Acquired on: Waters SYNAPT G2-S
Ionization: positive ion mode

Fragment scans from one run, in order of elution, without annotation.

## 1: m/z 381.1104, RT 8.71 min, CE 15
341.2012 46
335.2666 49
334.2409 51
268.2075 46
240.8820 54
240.8754 63
223.9749 49
203.1310 41
189.0661 49
183.0815 38
168.9842 38
166.9161 49
164.1077 54
159.0338 41
156.0216 38
152.0659 41
134.9761 100
111.0657 41

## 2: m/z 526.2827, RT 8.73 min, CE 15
506.7885 100
484.8517 40
406.8129 58
402.0005 94
364.8273 100
359.1425 44
353.8409 48
311.2927 48
311.2581 52
298.8968 40
279.0436 50
269.2519 52
238.8580 39
200.8648 38
200.0351 56
188.0649 62
187.0157 45
182.0229 40

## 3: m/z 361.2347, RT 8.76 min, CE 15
361.2318 100
357.3130 5
334.1432 5
323.1268 10
314.9250 5
314.2034 6
300.8850 7
250.8242 5
246.8596 6
221.0705 8
205.1090 7
200.9788 6
184.8856 9
164.9329 5
122.9775 5

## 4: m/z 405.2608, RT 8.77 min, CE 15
405.2629 100
405.2550 47
394.8998 5
384.8525 7
382.2971 6
349.3637 7
346.3602 8
278.1339 5
269.2173 11
251.8930 5
219.1147 16
197.9362 6
165.9551 7
165.0553 9

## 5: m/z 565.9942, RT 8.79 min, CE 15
565.9971 100
538.7077 12
524.2776 18
484.9918 17
404.1882 15
371.7643 13
370.7966 9
346.0238 12
340.1571 13
332.8701 10
326.8404 15
307.9585 9
294.7619 9
243.0558 9
203.1387 14
180.1899 9
170.9626 17
140.0712 14

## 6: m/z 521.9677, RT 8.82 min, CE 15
521.9713 100
519.3801 23
514.3784 23
456.8350 25
438.7808 25
422.8315 26
385.1773 22
369.8959 24
340.7946 41
306.2342 26
305.0319 23
303.2318 27
248.0856 21
241.9076 21
184.0770 21
184.0722 27
166.0634 56
104.1079 31

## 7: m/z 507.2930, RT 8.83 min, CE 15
507.2893 100
473.7870 18
452.2363 13
409.3788 15
400.7788 13
373.1127 11
367.3147 33
361.2768 13
347.7463 18
344.8178 13
324.8802 12
316.6913 10
315.7156 11
313.2444 10
240.0000 10
200.0304 24
163.0130 13
125.1331 18

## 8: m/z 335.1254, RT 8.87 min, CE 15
318.3131 64
296.1508 84
277.1906 60
239.1561 100
231.9598 88
227.0270 92
203.0643 76
186.9111 72
165.8741 64
163.1125 72
154.9707 100

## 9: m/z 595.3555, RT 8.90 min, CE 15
595.3542 100
586.6666 4
574.9529 4
574.3660 3
565.7236 5
544.8322 3
536.7776 3
522.0352 6
437.3720 3
430.4341 3
383.2002 7
372.8582 3
360.8857 7
254.8749 4
241.1841 3
199.1310 3
178.9688 3
125.0609 3

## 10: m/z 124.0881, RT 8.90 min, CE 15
115.7978 100
108.1065 76
107.0583 58

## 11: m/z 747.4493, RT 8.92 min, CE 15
747.4478 15
705.7593 14
662.8047 10
637.5035 11
606.5105 11
574.8553 14
500.2004 10
473.7161 11
433.7093 9
298.2486 13
280.0974 9
266.9027 9
256.8781 14
228.1996 13
227.2008 100
216.8315 10
138.0553 13
117.9887 14

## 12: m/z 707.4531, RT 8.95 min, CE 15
707.4534 100
694.6337 4
685.6996 4
673.9042 3
666.5773 4
614.8030 5
604.6541 6
554.6859 4
546.2463 3
528.3990 4
521.6138 4
512.5790 4
507.2833 3
394.8983 3
279.8582 5
242.8527 3
184.8911 4
148.9263 3

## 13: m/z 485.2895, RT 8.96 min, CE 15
485.2921 100
464.2440 14
453.2938 11
419.2302 23
419.2226 10
417.1288 25
383.2762 11
375.2766 27
367.8055 18
347.1757 11
319.2268 14
275.8655 11
256.8940 15
254.8383 13
248.2129 19
224.0309 14
222.9361 15
186.9111 21

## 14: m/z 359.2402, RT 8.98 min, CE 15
359.2407 100
325.1437 16
319.8005 8
291.1205 11
241.2656 11
215.1948 8
214.0948 9
184.8819 12
181.1031 9
144.9798 7
119.0859 9

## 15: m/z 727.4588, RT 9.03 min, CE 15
727.4597 100
708.8257 1
696.4202 1
694.4144 2
546.2349 1
524.6793 1
523.3022 1
515.8958 1
477.7392 1
432.9615 1
375.1969 2
372.0105 1
366.7721 2
287.1473 2
286.8518 1
261.8490 1
260.7427 1
215.0933 1

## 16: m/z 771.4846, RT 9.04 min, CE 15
771.4807 100
739.4365 11
739.0452 6
738.9506 7
738.4458 6
702.5239 8
685.3904 6
608.0509 7
588.7985 7
588.7718 8
569.9049 8
536.8247 8
371.0643 11
343.2198 7
330.8648 9
260.9481 7
218.8364 7
201.7858 7

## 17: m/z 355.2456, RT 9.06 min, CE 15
350.0947 41
315.1955 76
314.2165 49
302.2970 76
272.1046 100
271.8653 81
267.0005 62
257.1968 70
252.7994 57
236.0915 46
222.9070 78
191.1840 48
183.1150 49
182.0975 38
180.9977 70
142.9427 92
135.1172 92
124.0867 51

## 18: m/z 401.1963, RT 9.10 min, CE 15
401.1944 17
385.2316 31
383.2874 13
357.1068 12
345.2398 13
322.9877 18
284.2724 12
283.2661 100
235.7840 16
230.8868 15
218.0765 21
205.1432 19
185.2393 17
156.0424 24
128.9547 26
121.0033 13
116.0629 13
107.9190 21

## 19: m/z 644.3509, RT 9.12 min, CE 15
644.3582 9
602.6636 7
586.2219 6
557.0982 6
533.7618 8
483.0036 6
474.0595 6
463.2525 6
461.1687 11
398.8779 11
386.7993 10
345.2425 9
260.0756 6
255.9824 19
206.9944 6
188.0841 100
184.8876 8
158.9680 5

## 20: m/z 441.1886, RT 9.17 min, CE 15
410.9449 39
403.1193 59
399.1708 34
382.2113 66
353.2316 36
353.1994 79
334.8125 55
294.2118 59
279.1480 36
270.9305 30
246.0140 50
244.8944 39
199.9931 36
184.8878 61
184.8670 34
172.0004 100
166.0828 30
134.1067 35

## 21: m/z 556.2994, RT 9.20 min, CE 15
514.7185 60
487.3842 33
469.3948 24
425.2534 33
410.7452 27
408.1654 39
402.7761 40
382.8867 27
362.7687 25
335.2521 53
334.7784 39
283.2645 100
238.9258 43
225.0100 43
222.9059 28
197.9098 25
162.9915 32
158.9635 39

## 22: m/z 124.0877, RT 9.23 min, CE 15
124.0887 51
104.9127 100

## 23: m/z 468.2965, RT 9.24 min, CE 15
454.2983 57
442.3347 38
427.1829 100
377.2115 87
343.1356 70
342.3423 40
342.1396 47
277.0645 58
252.1224 38
230.9343 40
212.8174 40
208.9199 49
198.8998 53
188.0670 79
184.9834 66
184.9767 62
154.9687 57
118.9741 37

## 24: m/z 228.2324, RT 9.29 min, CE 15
228.2309 55
221.7546 37
213.1106 39
204.1270 51
190.1377 80
189.1132 37
186.1172 54
184.1011 59
163.9957 41
160.9801 100
160.0856 34
156.0943 85
155.0861 37
154.0781 78
152.1078 71
150.1007 44
148.0873 59
131.0877 37

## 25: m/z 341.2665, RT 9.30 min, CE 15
341.2686 100
339.3220 9
313.0846 7
294.9784 9
286.7609 8
254.0917 13
225.0055 9
221.1190 9
220.0869 17
186.1028 9
181.1609 6
173.0781 9
172.0821 7
155.8700 7

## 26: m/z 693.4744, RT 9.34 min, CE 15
693.4763 100
679.3537 22
670.0911 20
651.5854 20
651.2199 24
577.1633 42
563.0529 20
514.8179 21
476.8929 31
474.8870 26
362.7582 27
336.8412 21
305.0208 41
269.2447 21
206.0145 22
200.8638 82
198.8729 23
139.9186 30

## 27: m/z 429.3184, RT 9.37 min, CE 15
429.3181 100

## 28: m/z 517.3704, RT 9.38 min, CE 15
517.3719 100
461.2885 8
461.2059 8
460.2047 8
451.3330 10
413.0920 7
384.1618 6
380.0615 9
375.8780 7
331.3533 6
313.2183 8
295.8567 9
289.1586 7
251.1851 10
238.1024 9
200.8626 21
199.9708 10
107.0137 7

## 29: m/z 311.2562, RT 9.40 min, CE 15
311.2571 100
296.3287 17
296.2628 17
284.1435 13
278.1131 12
255.0773 21
213.1266 14
199.0810 14
184.8908 35
174.1035 12
171.9449 13
171.0585 23
144.1415 11
130.9397 15
113.0054 24

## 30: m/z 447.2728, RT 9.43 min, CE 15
447.2701 100
445.7639 4
440.0848 3
381.4259 4
346.1235 4
338.9178 3
321.1228 6
284.0763 7
254.7411 4
243.0684 4
199.0544 5
191.9585 4
191.0286 4
184.8891 5
183.0706 5
183.0647 7
175.0390 4
165.0385 4

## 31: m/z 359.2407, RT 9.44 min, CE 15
359.2460 33
359.2380 100
353.9581 14
302.1147 6
300.8926 7
297.2229 6
287.0923 8
285.9219 7
241.2758 7
230.1394 5
192.0651 7
160.9176 14
158.9641 5
157.0734 5
142.1143 4
138.1302 7
121.0304 7
119.0885 22

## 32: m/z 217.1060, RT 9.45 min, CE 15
203.1044 54
202.0871 32
175.0540 26
168.0519 100
165.0680 35
163.0316 63
141.0077 25
140.0485 33
140.0259 39
134.0956 40
134.0701 37
133.0902 35
129.0733 39
128.0636 76
128.0594 15
117.0579 51
113.0600 25

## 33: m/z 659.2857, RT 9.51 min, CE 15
659.2895 100
654.3246 27
638.0527 37
618.3524 24
608.0379 20
481.9368 25
445.2837 20
422.4485 30
413.7438 23
338.8326 24
328.8534 25
327.2230 21
324.9625 20
272.0023 18
249.8715 24
184.8888 40
144.9287 23
128.9536 20

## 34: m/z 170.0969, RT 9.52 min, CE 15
170.0990 100
168.0802 8
159.1042 22
155.0716 9
152.0620 21
143.0714 9
137.1184 14
132.0545 9
130.0685 18
128.0620 14
128.0508 19
127.1335 15
120.0590 10
115.0569 9
104.0491 9

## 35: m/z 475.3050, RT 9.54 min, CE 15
440.2541 93
419.2788 56
359.0188 54
355.7387 52
338.8334 48
269.8511 56
256.9623 48
246.0484 50
239.9841 58
226.0870 52
222.9090 73
216.8367 43
203.1389 95
200.8636 67
191.9757 45
184.8887 100
144.9258 41
135.0020 41

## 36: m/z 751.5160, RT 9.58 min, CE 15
751.5152 100
700.6638 6
682.0298 4
626.4684 5
625.9002 4
603.9326 4
579.7785 5
569.7462 5
558.3850 4
542.2184 4
462.8952 5
390.8514 5
359.3157 5
328.3793 6
302.7914 4
284.2684 5
216.8371 5
122.9278 6

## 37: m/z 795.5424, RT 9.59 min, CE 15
795.5541 6
741.4073 5
712.9315 4
701.3407 4
579.8690 5
574.8073 4
548.2249 4
495.4439 4
488.7682 4
488.6773 100
382.1698 5
317.1211 4
259.0391 4
229.0837 4
184.9391 4
169.9258 5
137.1329 5
112.9002 4

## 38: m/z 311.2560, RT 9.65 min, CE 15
311.2526 100
265.1563 15
255.1542 19
248.2374 41
228.9016 30
227.1077 26
199.1098 19
190.8691 26
181.0917 21
151.1213 26
135.1031 64
131.0751 42
128.0623 24

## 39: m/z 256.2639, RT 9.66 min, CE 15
256.2649 100
241.1750 51
241.1059 34
232.1504 45
212.1186 54
210.1320 42
181.0937 30
177.1114 30
175.1232 42
172.1193 24
167.0752 53
156.0854 25
154.0748 42
154.0235 30
145.0892 25
131.0891 34
114.0902 33
108.0468 26

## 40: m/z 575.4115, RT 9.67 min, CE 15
575.4158 100
416.8444 19
382.4463 52
354.0940 19
340.3836 28
327.1367 17
324.8756 17
318.8293 36
311.1491 18
289.0122 17
243.8488 22
240.0110 24
222.9257 17
188.0292 18
176.9628 21
122.9253 47
118.8921 18
112.8985 63

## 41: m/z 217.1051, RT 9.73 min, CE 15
217.1060 25
204.0997 27
187.1113 43
185.1226 43
185.0929 32
162.1248 27
160.0603 34
149.0835 28
147.1068 34
143.9717 46
143.0751 62
136.0925 46
133.0748 32
117.0556 100

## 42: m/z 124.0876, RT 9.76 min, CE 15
124.0878 100
107.0613 22

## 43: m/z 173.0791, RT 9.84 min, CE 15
163.1135 30
160.1091 34
156.0832 28
145.0919 27
144.0790 62
135.0939 27
133.0759 100
131.8812 61
131.0616 46
128.0656 93
120.0778 28
117.0491 29
115.0544 41
106.0663 34

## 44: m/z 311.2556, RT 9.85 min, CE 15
311.2560 39
307.0080 50
246.1409 43
204.0967 35
184.8878 48
160.0856 48
156.0742 46
152.0204 33
149.0209 100
146.0839 59
106.9507 48

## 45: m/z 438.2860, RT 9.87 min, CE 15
377.3034 41
376.2448 39
355.2603 100
355.1698 37
349.1942 81
337.6537 39
312.1299 66
302.7987 78
251.0505 41
247.1110 54
242.8931 51
237.0544 54
235.0543 46
218.8398 49
216.8357 49
168.9696 56
164.0757 41
121.0686 59

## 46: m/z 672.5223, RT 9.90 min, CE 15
672.5308 66
670.9182 100
638.5453 52
609.9244 49
591.3765 51
580.5810 49
547.5239 52
519.6786 46
448.3609 61
388.2325 45
351.8906 45
343.1314 43
337.2061 43
264.9354 48
242.8568 43
231.8153 48
145.9057 49
133.0886 60

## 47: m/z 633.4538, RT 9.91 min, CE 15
633.4528 100
611.9233 1
609.7033 2
559.6077 1
550.9881 1
550.8944 1
550.7761 1
473.0076 1
471.7775 1
469.3528 1
455.1225 2
444.4572 1
442.8611 1
431.4364 1
390.2592 1
362.9331 1
226.9517 1
158.9644 1

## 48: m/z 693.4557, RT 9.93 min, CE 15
637.1436 58
520.7609 84
504.3143 72
490.0049 74
444.6835 53
423.3229 58
394.7592 67
386.9605 93
380.0270 63
362.8747 63
333.9800 67
311.2924 86
311.1326 56
288.8789 86
286.9711 56
269.9947 53
221.0070 60
217.8394 100

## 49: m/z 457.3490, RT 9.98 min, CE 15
457.3477 100
413.2444 5
389.1472 4
369.8409 5
364.1497 5
321.8378 4
311.2994 14
305.8563 5
300.9721 5
290.3529 5
288.9541 4
288.3302 5
270.8542 4
255.0613 4
222.8544 3
195.1295 4
190.1700 9
185.1195 5

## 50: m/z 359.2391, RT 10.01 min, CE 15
359.2404 100
321.2422 3
307.7659 4
301.3129 4
246.0654 4
213.0947 3
203.8650 4
182.1152 3
133.0523 5
123.0563 5

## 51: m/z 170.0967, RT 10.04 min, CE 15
170.0985 100
168.0835 45
168.0763 17
158.0966 22
153.0674 15
152.0630 17
150.0484 17
145.0767 15
141.0712 25
132.0824 15
130.0701 25
128.0620 12
124.0352 21
117.0556 21
116.0552 20
111.9945 17
105.0455 36
102.0519 15

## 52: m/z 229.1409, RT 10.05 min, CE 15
229.1409 100
214.0927 22
189.1156 60
181.7774 19
174.1279 48
174.1044 39
173.0837 19
173.0644 26
172.0845 27
162.1065 61
161.0906 38
157.0869 36
139.0528 59
132.0553 59
122.0723 24
118.0656 44
108.1215 19

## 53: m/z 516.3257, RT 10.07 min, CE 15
516.3207 100
475.3177 31
473.3792 31
447.2242 33
380.7023 27
339.0989 38
325.1002 44
323.1217 29
312.1297 40
244.9332 67
226.9494 29
217.0738 27
217.0118 87
184.8936 35

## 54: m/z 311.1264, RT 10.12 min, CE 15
281.0513 37
268.1748 46
254.1307 93
251.1344 90
250.0844 39
233.1317 46
231.1589 66
218.1024 39
214.1047 37
169.1048 34
156.0775 100
147.0809 90
113.0153 71
108.0440 34

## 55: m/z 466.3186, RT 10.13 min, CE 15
466.3209 100
449.2805 16
427.2160 18
389.9884 15
385.2946 16
385.1139 23
362.7612 12
258.9807 13
216.9312 12
216.8736 16
203.1547 12
195.9708 23
186.9170 14
171.0811 20
166.0846 22
128.9534 60
127.0890 25
114.8928 11

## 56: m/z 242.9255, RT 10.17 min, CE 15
239.7680 47
187.0957 100
180.0635 65
174.9126 39
169.8813 39
163.1961 69
163.1876 82
161.8285 39
158.0884 51
157.0410 43
149.0719 53
145.0516 43
137.1097 61
130.0288 53
127.1531 49
127.1373 71
123.0693 51
108.0860 59

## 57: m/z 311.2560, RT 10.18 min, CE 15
311.2544 93
296.2069 70
293.0440 34
291.3075 43
271.1910 45
271.0796 45
228.1738 75
213.1076 34
204.9684 34
194.1882 36
186.1560 100
178.8033 64
159.8409 41
144.0590 52
132.0506 32
105.0583 45

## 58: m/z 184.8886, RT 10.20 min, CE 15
171.1059 55
171.0741 52
159.0916 48
146.0968 100
128.0629 55

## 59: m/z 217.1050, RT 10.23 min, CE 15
200.7941 22
177.1416 82
177.1111 31
162.1036 36
161.0906 51
158.0994 34
150.0646 36
146.0833 24
146.0584 24
146.0223 22
137.1048 52
133.8811 46
128.0618 100
117.8435 63

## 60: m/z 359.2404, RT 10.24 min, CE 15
359.2406 100
322.6729 2
322.0168 2
276.7063 2
264.1338 3
260.1346 2
260.1238 7
224.0281 3
219.1251 2
217.1203 4
217.0780 4
199.9157 2
189.0987 2
184.8879 2
158.0307 3
140.8165 3
118.9729 2
104.0513 2

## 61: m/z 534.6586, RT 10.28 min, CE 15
467.2496 56
461.3021 49
438.3048 34
369.9126 44
368.3885 76
341.9585 39
332.7342 37
281.0556 37
240.8515 51
225.2229 46
220.8560 54
216.9307 71
182.0548 37
154.9727 49
128.9521 73
114.8940 100

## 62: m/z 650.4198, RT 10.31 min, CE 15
650.4199 100
613.4274 1
611.9427 1
608.5391 1
591.3978 1
579.3737 1
576.2947 1
526.4819 1
503.8728 1
435.4419 1
411.1887 1
410.0849 1
402.7082 1
354.8157 1
293.3230 1
174.9393 1
114.1475 1
106.9511 2

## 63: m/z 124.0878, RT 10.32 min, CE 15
124.0890 100
118.9383 38

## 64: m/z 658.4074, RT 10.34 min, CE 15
658.4105 100
645.0020 29
625.3292 15
592.2938 45
584.3859 35
547.3046 17
532.3571 18
516.5408 14
506.1372 12
430.7787 17
385.1823 15
333.9754 11
320.8599 12
290.0066 18
243.9283 16
209.9885 13
123.9432 15
106.9549 18

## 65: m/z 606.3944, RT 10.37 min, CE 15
606.3969 100
606.3869 38
597.8889 7
593.5511 7
571.3458 8
562.8624 6
542.6804 6
539.8812 8
517.4372 6
488.1371 5
478.2788 7
449.3059 6
355.0751 8
310.0407 7
266.9811 8
245.3113 5
218.9197 7
173.0754 6

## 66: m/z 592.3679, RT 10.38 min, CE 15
592.3645 100
563.3649 12
562.3680 30
543.7206 9
541.3563 16
540.8518 19
532.1202 9
511.3377 9
502.6765 13
415.1155 9
338.1132 17
320.8732 10
294.9874 9
288.8651 10
269.1384 14
252.8789 44
184.8888 17
174.0021 12

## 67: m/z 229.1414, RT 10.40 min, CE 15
218.7519 82
213.2382 79
192.0981 58
189.1405 58
189.1107 51
174.1309 67
174.1251 42
171.1058 70
159.0975 82
156.0779 85
144.0788 49
124.0902 100
105.0427 73

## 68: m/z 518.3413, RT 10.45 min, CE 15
518.3345 100
516.5153 21
498.8913 25
483.4485 23
442.4373 35
428.9979 22
420.1949 28
415.7794 18
412.4794 22
379.1926 18
353.9346 25
325.7667 17
256.9884 45
240.8483 48
230.8336 29
214.9456 19
190.9146 18
155.9178 24

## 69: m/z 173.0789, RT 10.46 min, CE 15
160.1004 21
158.0942 27
144.0828 100
135.0711 35
130.0654 31
118.0676 28
115.9811 20
110.0581 41
108.0829 27
105.0458 31

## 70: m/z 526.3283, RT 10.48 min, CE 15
501.0167 100
462.2898 29
461.0067 35
415.2732 28
389.3146 29
384.3424 32
360.8351 26
323.1239 22
279.8406 28
274.1525 41
256.2346 22
241.0450 22
201.8592 28
195.8570 26
189.0491 24
174.0099 44
144.9288 32
121.9881 32

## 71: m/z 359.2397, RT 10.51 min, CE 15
359.2407 100
333.9565 5
332.9642 3
306.9928 3
294.0364 3
244.8195 3
231.0914 4
225.0351 4
224.0307 3
202.0896 4
191.0786 3
184.0878 3
183.8790 4
176.0629 4
155.0874 3
150.9924 4
119.0876 4
105.0471 4

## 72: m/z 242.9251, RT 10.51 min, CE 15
231.1291 71
229.1068 53
217.9781 62
199.2483 49
188.0841 44
177.9888 73
172.1163 80
170.0804 82
163.0992 91
149.1177 42
148.0917 84
143.0875 51
130.0670 47
129.0680 53
127.0580 56
123.0564 40
120.0810 100
115.0524 51

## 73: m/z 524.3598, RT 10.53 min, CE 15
524.3596 100
423.9879 2
411.9318 2
410.9346 4
391.4617 2
385.2480 3
366.9837 2
344.8828 2
288.8576 2
254.9236 2
253.8801 2
240.0072 2
238.8040 3
221.9533 2
203.1610 2
186.8962 2
184.8902 3
160.0378 2

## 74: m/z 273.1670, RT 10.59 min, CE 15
273.1678 100
232.1670 14
231.1494 12
218.0615 9
216.1172 25
214.1322 16
201.0467 13
189.0736 9
188.1442 14
182.0935 17
154.0247 9
148.1129 9
138.0532 11
